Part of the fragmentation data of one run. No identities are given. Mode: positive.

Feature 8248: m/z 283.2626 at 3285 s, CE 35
m=265.165;h=999  m=247.167;h=545  m=95.026;h=255  m=267.060;h=178  m=177.103;h=152  m=135.048;h=143  m=108.904;h=131  m=121.090;h=124  m=165.186;h=102  m=149.136;h=100  m=163.099;h=95  m=106.968;h=95  m=151.052;h=94  m=237.187;h=92  m=123.039;h=85  m=241.152;h=85  m=191.078;h=76  m=209.175;h=65  m=198.991;h=62  m=155.026;h=60  m=181.157;h=59  m=81.039;h=59  m=168.891;h=58  m=111.040;h=58  m=184.999;h=50  m=133.045;h=49  m=225.171;h=49  m=182.998;h=47  m=83.036;h=43  m=268.185;h=39  m=255.156;h=39  m=238.966;h=37  m=97.119;h=34  m=224.168;h=34  m=242.093;h=34  m=158.917;h=32

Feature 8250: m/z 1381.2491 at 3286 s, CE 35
m=950.354;h=999

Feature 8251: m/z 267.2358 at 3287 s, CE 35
m=249.176;h=999  m=209.095;h=469  m=231.205;h=309  m=169.079;h=233  m=123.059;h=167  m=234.873;h=158  m=97.048;h=146  m=251.021;h=143  m=225.105;h=140  m=207.119;h=130  m=250.124;h=109  m=155.052;h=102  m=221.026;h=97  m=179.171;h=97  m=149.131;h=86  m=167.092;h=86  m=197.149;h=85  m=193.119;h=82  m=203.213;h=77  m=110.952;h=77  m=120.919;h=76  m=239.127;h=71  m=211.006;h=67  m=137.116;h=64  m=98.976;h=61  m=184.960;h=58  m=127.088;h=55  m=172.922;h=47  m=112.969;h=46  m=146.879;h=45  m=80.912;h=41  m=226.224;h=37  m=175.002;h=35  m=93.084;h=34  m=165.136;h=32  m=186.911;h=28

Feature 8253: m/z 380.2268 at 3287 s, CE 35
m=361.993;h=999  m=338.931;h=325  m=363.087;h=304  m=343.921;h=304  m=344.761;h=219  m=334.995;h=195  m=238.249;h=157  m=357.017;h=150  m=360.211;h=136  m=283.331;h=118  m=226.783;h=108  m=306.173;h=107  m=321.074;h=106  m=331.047;h=101  m=295.213;h=88  m=321.908;h=82  m=292.175;h=75  m=122.984;h=72  m=293.351;h=69  m=285.212;h=64  m=141.098;h=56  m=149.120;h=55  m=199.020;h=53  m=342.181;h=49  m=365.035;h=49  m=253.223;h=46  m=320.258;h=41  m=182.098;h=39  m=283.967;h=39  m=234.845;h=36  m=351.177;h=35  m=215.150;h=33

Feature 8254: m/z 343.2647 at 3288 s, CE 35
m=325.271;h=999  m=302.059;h=32

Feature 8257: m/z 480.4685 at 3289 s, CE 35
m=462.139;h=999  m=463.362;h=874  m=444.531;h=639  m=421.793;h=441  m=445.135;h=415  m=470.824;h=348  m=434.138;h=319  m=439.822;h=312  m=460.958;h=294  m=416.759;h=294  m=383.114;h=216  m=403.173;h=189  m=382.353;h=177  m=201.096;h=158  m=179.876;h=146  m=407.169;h=138  m=294.160;h=135  m=397.716;h=118  m=295.238;h=111  m=313.119;h=111  m=225.090;h=105  m=331.333;h=98  m=257.980;h=98  m=396.842;h=92  m=399.420;h=92  m=330.272;h=91  m=334.891;h=91  m=427.131;h=85  m=379.187;h=71  m=380.891;h=71  m=340.749;h=71  m=437.496;h=71  m=406.321;h=65  m=428.859;h=59  m=281.222;h=58

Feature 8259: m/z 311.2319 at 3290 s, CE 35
m=276.209;h=999  m=294.198;h=601  m=293.172;h=393  m=259.259;h=268  m=258.196;h=209  m=277.266;h=183  m=241.185;h=106  m=275.043;h=55  m=237.167;h=42  m=265.169;h=39  m=248.262;h=37  m=177.960;h=35  m=253.153;h=34  m=192.220;h=33  m=223.207;h=29  m=230.923;h=24

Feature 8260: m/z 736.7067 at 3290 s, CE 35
m=689.566;h=999  m=577.336;h=640  m=441.987;h=619  m=345.930;h=384  m=690.237;h=366  m=596.115;h=352  m=688.051;h=316  m=434.947;h=298  m=673.251;h=280  m=700.356;h=191

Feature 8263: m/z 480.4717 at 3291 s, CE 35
m=444.824;h=999  m=422.266;h=656  m=461.979;h=587  m=435.410;h=539  m=322.324;h=525  m=337.199;h=425  m=439.066;h=424  m=437.159;h=418  m=463.357;h=392  m=400.785;h=374  m=323.985;h=373  m=280.096;h=325  m=244.156;h=308  m=333.128;h=287  m=332.396;h=265  m=471.707;h=264  m=305.691;h=255  m=286.032;h=244  m=259.966;h=234  m=417.235;h=228  m=414.046;h=207  m=448.410;h=197  m=392.235;h=194  m=365.196;h=194  m=431.034;h=194  m=209.067;h=188  m=270.838;h=178  m=446.259;h=148  m=420.248;h=138  m=461.376;h=137  m=201.057;h=127  m=451.699;h=127  m=336.348;h=118  m=397.035;h=114  m=423.226;h=108  m=156.925;h=108

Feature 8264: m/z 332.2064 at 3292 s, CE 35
m=315.049;h=999  m=314.391;h=560  m=255.189;h=134  m=226.991;h=116  m=269.095;h=115  m=296.947;h=95  m=154.921;h=56  m=237.265;h=50  m=286.892;h=45  m=283.061;h=43  m=243.051;h=42  m=296.185;h=31  m=179.145;h=31  m=312.327;h=31  m=254.060;h=27  m=273.298;h=25  m=167.060;h=23  m=184.996;h=21

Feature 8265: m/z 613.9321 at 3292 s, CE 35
m=595.610;h=999  m=364.961;h=862  m=525.518;h=732  m=465.818;h=724  m=508.227;h=613  m=442.498;h=594  m=553.527;h=573  m=551.947;h=553  m=555.684;h=550  m=467.450;h=526  m=441.524;h=453  m=569.350;h=447  m=496.248;h=428  m=407.356;h=426  m=526.451;h=425  m=409.159;h=352  m=533.033;h=347  m=567.881;h=254  m=268.255;h=214  m=357.296;h=213  m=371.106;h=194

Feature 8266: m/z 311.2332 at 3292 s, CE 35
m=276.177;h=999  m=294.272;h=559  m=293.209;h=504  m=259.223;h=334  m=258.167;h=295  m=277.275;h=142  m=241.025;h=123  m=253.192;h=80  m=223.185;h=55  m=275.074;h=55  m=248.263;h=38  m=251.114;h=26  m=195.084;h=25  m=175.164;h=25  m=123.056;h=24  m=237.004;h=24  m=265.160;h=22  m=127.006;h=21

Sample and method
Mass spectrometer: LTQ-FT (Thermo Fisher Scientific)
Sample: a blank or control run
Dataset: LC-MS analysis of parsley
